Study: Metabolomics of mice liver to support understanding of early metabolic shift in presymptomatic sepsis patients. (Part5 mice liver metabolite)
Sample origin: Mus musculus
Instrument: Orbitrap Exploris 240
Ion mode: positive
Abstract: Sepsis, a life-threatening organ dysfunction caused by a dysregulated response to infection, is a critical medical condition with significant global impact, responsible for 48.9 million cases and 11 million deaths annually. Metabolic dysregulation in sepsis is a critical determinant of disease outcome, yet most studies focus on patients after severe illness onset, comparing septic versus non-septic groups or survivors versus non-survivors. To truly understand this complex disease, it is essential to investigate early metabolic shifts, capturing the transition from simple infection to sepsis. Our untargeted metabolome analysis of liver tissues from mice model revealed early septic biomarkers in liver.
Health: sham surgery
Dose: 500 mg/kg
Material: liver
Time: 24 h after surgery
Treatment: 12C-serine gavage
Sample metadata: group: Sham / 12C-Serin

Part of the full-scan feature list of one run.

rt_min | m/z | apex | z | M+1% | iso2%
13.58 | 702.213 | 8.1e4 | - | - | -
13.59 | 524.415 | 1.1e5 | - | - | -
13.59 | 285.206 | 6.5e4 | - | - | -
13.59 | 237.185 | 6.5e4 | - | - | -
13.60 | 337.272 | 7.3e4 | - | - | -
13.60 | 190.988 | 6.6e4 | - | - | -
13.61 | 174.962 | 7.4e4 | - | - | -
13.61 | 177.956 | 6.3e4 | - | - | -
13.62 | 288.290 | 7.1e4 | - | - | -
13.62 | 551.345 | 6.8e4 | - | - | -
13.62 | 237.221 | 6.2e4 | - | - | -
13.64 | 367.376 | 8.6e4 | - | - | -
13.64 | 153.127 | 6.1e4 | - | - | -
13.66 | 129.048 | 6.4e4 | - | - | -
13.66 | 337.932 | 6.4e4 | - | - | -
13.67 | 565.856 | 1.2e5 | - | - | -
13.69 | 206.988 | 7.0e4 | - | - | -
13.69 | 70.073 | 6.9e4 | - | - | -
13.69 | 148.097 | 6.8e4 | - | - | -
13.69 | 415.211 | 6.7e4 | - | - | -
13.70 | 320.921 | 8.4e4 | - | - | -
13.70 | 397.271 | 6.2e4 | - | - | -
13.70 | 192.008 | 6.2e4 | - | - | -
13.71 | 672.525 | 1.1e5 | - | - | -
13.71 | 535.335 | 9.9e4 | - | - | -
13.71 | 480.390 | 8.8e4 | - | - | -
13.71 | 270.279 | 7.3e4 | - | - | -
13.72 | 518.813 | 7.2e4 | - | - | -
13.72 | 154.123 | 6.8e4 | - | - | -
13.72 | 440.268 | 6.1e4 | - | - | -
13.73 | 369.384 | 7.4e4 | - | - | -
13.73 | 760.464 | 6.5e4 | - | - | -
13.74 | 183.138 | 8.6e4 | - | - | -
13.74 | 469.329 | 6.6e4 | - | - | -
13.74 | 142.086 | 6.3e4 | - | - | -
13.75 | 388.355 | 7.6e4 | - | - | -
13.75 | 337.272 | 7.2e4 | - | - | -
13.75 | 269.211 | 6.8e4 | - | - | -
13.75 | 193.159 | 6.2e4 | - | - | -
13.77 | 628.499 | 1.6e5 | 1 | 38 | -
13.77 | 340.394 | 1.1e5 | - | - | -
13.77 | 379.282 | 9.2e4 | - | - | -
13.77 | 579.361 | 7.1e4 | - | - | -
13.77 | 357.300 | 6.9e4 | - | - | -
13.77 | 197.117 | 6.6e4 | - | - | -
13.77 | 213.185 | 6.4e4 | - | - | -
13.78 | 445.288 | 6.9e4 | - | - | -
13.78 | 512.416 | 6.6e4 | - | - | -
13.78 | 467.301 | 6.2e4 | - | - | -
13.79 | 366.373 | 2.7e5 | 1 | 26 | -
13.79 | 517.778 | 9.1e4 | - | - | -
13.79 | 109.065 | 7.8e4 | - | - | -
13.79 | 427.378 | 7.1e4 | - | - | -
13.79 | 347.125 | 6.8e4 | - | - | -
13.79 | 127.112 | 6.2e4 | - | - | -
13.79 | 297.242 | 6.1e4 | - | - | -
13.80 | 181.987 | 7.5e4 | - | - | -
13.80 | 352.306 | 6.2e4 | - | - | -
13.81 | 265.252 | 7.3e4 | - | - | -
13.81 | 804.489 | 6.1e4 | - | - | -
13.82 | 631.393 | 8.2e4 | - | - | -
13.83 | 584.473 | 2.2e5 | - | - | -
13.83 | 89.964 | 6.3e4 | - | - | -
13.84 | 477.301 | 8.1e4 | - | - | -
13.84 | 144.983 | 7.5e4 | - | - | -
13.84 | 434.852 | 6.8e4 | - | - | -
13.85 | 337.932 | 8.8e4 | - | - | -
13.85 | 237.185 | 6.7e4 | - | - | -
13.85 | 439.380 | 6.0e4 | - | - | -
13.86 | 199.133 | 7.1e4 | - | - | -
13.86 | 225.110 | 6.7e4 | - | - | -
13.86 | 528.768 | 6.6e4 | - | - | -
13.86 | 448.350 | 6.4e4 | - | - | -
13.87 | 272.258 | 7.3e4 | - | - | -
13.87 | 313.178 | 6.2e4 | - | - | -
13.87 | 183.174 | 6.2e4 | - | - | -
13.89 | 143.070 | 8.5e4 | - | - | -
13.89 | 601.374 | 6.9e4 | - | - | -
13.89 | 123.055 | 6.8e4 | - | - | -
13.89 | 220.935 | 6.3e4 | - | - | -
13.90 | 129.055 | 1.0e5 | - | - | -
13.90 | 225.185 | 6.7e4 | - | - | -
13.91 | 540.447 | 2.6e5 | 1 | 32 | -
13.91 | 521.829 | 8.9e4 | - | - | -
13.91 | 187.133 | 7.0e4 | - | - | -
13.91 | 565.855 | 6.6e4 | - | - | -
13.92 | 308.295 | 1.0e5 | - | - | -
13.92 | 511.327 | 6.6e4 | - | - | -
13.93 | 422.311 | 6.2e4 | - | - | -
13.93 | 281.211 | 6.1e4 | - | - | -
13.94 | 503.799 | 6.5e4 | - | - | -
13.94 | 185.154 | 6.5e4 | - | - | -
13.94 | 524.416 | 6.3e4 | - | - | -
13.94 | 230.890 | 6.0e4 | - | - | -
13.95 | 135.102 | 6.4e4 | - | - | -
13.96 | 258.215 | 7.8e4 | - | - | -
13.96 | 394.352 | 7.0e4 | - | - | -
13.96 | 97.101 | 6.3e4 | - | - | -
13.96 | 257.247 | 6.1e4 | - | - | -
13.97 | 496.421 | 3.0e5 | 1 | 31 | -
13.97 | 573.358 | 8.2e4 | - | - | -
13.97 | 612.468 | 6.6e4 | - | - | -
13.98 | 113.096 | 7.8e4 | - | - | -
13.98 | 564.359 | 7.5e4 | - | - | -
13.98 | 153.127 | 7.3e4 | - | - | -
13.98 | 350.326 | 7.2e4 | - | - | -
14.00 | 804.489 | 7.3e4 | - | - | -
14.00 | 579.361 | 6.8e4 | - | - | -
14.00 | 326.147 | 6.4e4 | - | - | -
14.01 | 655.262 | 1.6e5 | - | - | -
14.01 | 315.134 | 7.5e4 | - | - | -
14.01 | 313.310 | 6.9e4 | - | - | -
14.01 | 150.112 | 6.2e4 | - | - | -
14.02 | 650.307 | 1.0e5 | - | - | -
14.02 | 380.337 | 7.1e4 | - | - | -
14.02 | 359.352 | 6.5e4 | - | - | -
14.02 | 152.969 | 6.3e4 | - | - | -
14.02 | 119.086 | 6.1e4 | - | - | -
14.04 | 207.159 | 7.0e4 | - | - | -
14.05 | 452.395 | 2.5e5 | 1 | 28 | -
14.05 | 570.458 | 7.3e4 | - | - | -
14.05 | 233.175 | 6.6e4 | - | - | -
14.05 | 246.178 | 6.4e4 | - | - | -
14.06 | 303.289 | 2.8e5 | - | - | -
14.06 | 568.442 | 8.6e4 | - | - | -
14.06 | 141.001 | 6.2e4 | - | - | -
14.07 | 320.316 | 7.4e4 | - | - | -
14.08 | 654.259 | 5.4e5 | - | - | -
14.08 | 670.233 | 2.4e5 | 1 | 29 | -
14.08 | 408.368 | 2.1e5 | - | - | -
14.08 | 391.342 | 8.3e4 | - | - | -
14.09 | 193.970 | 7.6e4 | - | - | -
14.09 | 289.274 | 7.1e4 | - | - | -
14.09 | 600.698 | 6.7e4 | - | - | -
14.09 | 472.780 | 6.6e4 | - | - | -
14.10 | 518.369 | 9.9e4 | - | - | -
14.10 | 653.406 | 6.6e4 | - | - | -
14.10 | 448.350 | 6.4e4 | - | - | -
14.12 | 364.342 | 1.5e5 | - | - | -
14.12 | 331.889 | 8.6e4 | - | - | -
14.12 | 684.203 | 7.0e4 | - | - | -
14.12 | 365.303 | 6.4e4 | - | - | -
14.12 | 350.326 | 6.4e4 | - | - | -
14.12 | 119.086 | 6.0e4 | - | - | -
14.13 | 347.316 | 1.8e5 | - | - | -
14.13 | 608.386 | 9.3e4 | - | - | -
14.13 | 481.891 | 7.1e4 | - | - | -
14.13 | 521.829 | 6.8e4 | - | - | -
14.13 | 158.118 | 6.6e4 | - | - | -
14.13 | 225.185 | 6.5e4 | - | - | -
14.14 | 361.222 | 7.5e4 | - | - | -
14.14 | 144.983 | 7.1e4 | - | - | -
14.15 | 193.159 | 7.0e4 | - | - | -
14.15 | 154.123 | 6.7e4 | - | - | -
14.16 | 521.773 | 5.2e5 | - | - | -
14.16 | 632.277 | 2.6e5 | - | - | -
14.16 | 517.778 | 9.5e4 | - | - | -
14.16 | 139.075 | 8.6e4 | - | - | -
14.16 | 439.379 | 8.3e4 | - | - | -
14.16 | 503.799 | 7.4e4 | - | - | -
14.16 | 300.290 | 7.0e4 | - | - | -
14.17 | 196.126 | 6.5e4 | - | - | -
14.18 | 246.178 | 6.2e4 | - | - | -
14.19 | 483.816 | 7.2e5 | - | - | -
14.19 | 507.793 | 5.4e5 | - | - | -
14.19 | 649.303 | 3.2e5 | - | - | -
14.19 | 548.452 | 1.7e5 | - | - | -
14.19 | 502.839 | 1.2e5 | - | - | -
14.19 | 190.988 | 7.6e4 | - | - | -
14.19 | 633.280 | 7.3e4 | - | - | -
14.19 | 587.868 | 6.9e4 | - | - | -
14.19 | 326.147 | 6.7e4 | - | - | -
14.19 | 617.385 | 6.5e4 | - | - | -
14.19 | 268.227 | 6.0e4 | - | - | -
14.20 | 347.125 | 6.8e4 | - | - | -
14.20 | 225.110 | 6.5e4 | - | - | -
14.21 | 524.416 | 7.0e4 | - | - | -
14.21 | 85.101 | 6.7e4 | - | - | -
14.21 | 172.170 | 6.7e4 | - | - | -
14.23 | 554.411 | 9.5e4 | - | - | -
14.23 | 394.352 | 7.7e4 | - | - | -
14.23 | 89.964 | 7.6e4 | - | - | -
14.23 | 230.183 | 7.5e4 | - | - | -
14.23 | 103.075 | 7.5e4 | - | - | -
14.23 | 185.154 | 6.9e4 | - | - | -
14.23 | 215.126 | 6.9e4 | - | - | -
14.23 | 549.455 | 6.4e4 | - | - | -
14.24 | 337.271 | 8.4e4 | - | - | -
14.24 | 512.416 | 7.3e4 | - | - | -
14.24 | 369.384 | 6.7e4 | - | - | -
14.24 | 332.290 | 6.3e4 | - | - | -
14.25 | 452.395 | 6.9e4 | - | - | -
14.25 | 555.354 | 6.2e4 | - | - | -
14.25 | 804.489 | 6.0e4 | - | - | -
14.26 | 114.066 | 8.3e4 | - | - | -
14.27 | 631.392 | 8.8e4 | - | - | -
14.27 | 319.284 | 6.9e4 | - | - | -
14.27 | 187.096 | 6.3e4 | - | - | -
14.27 | 123.055 | 6.3e4 | - | - | -
14.28 | 543.842 | 9.0e4 | - | - | -
